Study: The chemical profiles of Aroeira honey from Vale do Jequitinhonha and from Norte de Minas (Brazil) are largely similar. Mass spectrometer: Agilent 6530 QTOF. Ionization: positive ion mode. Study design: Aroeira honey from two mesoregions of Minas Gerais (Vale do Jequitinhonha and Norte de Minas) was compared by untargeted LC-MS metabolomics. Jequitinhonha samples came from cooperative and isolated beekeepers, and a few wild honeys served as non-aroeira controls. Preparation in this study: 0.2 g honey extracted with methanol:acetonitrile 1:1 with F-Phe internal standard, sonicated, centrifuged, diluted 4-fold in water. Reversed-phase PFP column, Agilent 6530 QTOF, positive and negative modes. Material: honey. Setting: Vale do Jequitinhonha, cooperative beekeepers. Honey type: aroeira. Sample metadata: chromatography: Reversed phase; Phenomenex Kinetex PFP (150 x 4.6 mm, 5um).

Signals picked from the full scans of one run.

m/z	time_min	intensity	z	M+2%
297.238	11.33	2.6e3	-	-
161.059	11.33	2.0e3	-	-
153.129	11.33	1.7e3	-	-
213.042	11.33	1.2e3	-	-
344.149	11.33	1.1e3	-	-
150.026	11.34	4.1e3	-	-
401.206	11.34	2.3e3	-	-
343.140	11.34	1.6e3	-	-
417.142	11.34	1.6e3	-	-
149.096	11.34	1.1e3	-	-
158.995	11.34	1.1e3	-	-
109.074	11.35	2.2e3	-	-
135.115	11.35	2.1e3	-	-
149.060	11.35	1.8e3	-	-
388.165	11.35	1.7e3	-	-
271.149	11.35	1.7e3	-	-
382.148	11.35	1.6e3	-	-
352.213	11.35	1.6e3	-	-
370.176	11.35	1.5e3	-	-
268.064	11.35	1.5e3	-	-
311.143	11.35	1.5e3	-	-
143.062	11.35	1.3e3	-	-
391.223	11.35	1.2e3	-	-
141.089	11.35	1.1e3	-	-
364.233	11.35	1.1e3	-	-
362.191	11.36	3.3e3	-	-
150.122	11.36	1.8e3	-	-
441.800	11.36	1.3e3	-	-
234.148	11.36	1.3e3	-	-
405.170	11.36	1.1e3	-	-
268.099	11.36	1.1e3	-	-
315.155	11.37	2.5e3	-	-
414.269	11.37	2.3e3	-	-
701.391	11.37	1.8e3	-	-
350.097	11.37	1.3e3	-	-
477.162	11.37	1.2e3	-	-
437.172	11.37	1.2e3	-	-
271.116	11.37	1.1e3	-	-
313.175	11.37	1.6e3	-	-
364.113	11.37	1.4e3	-	-
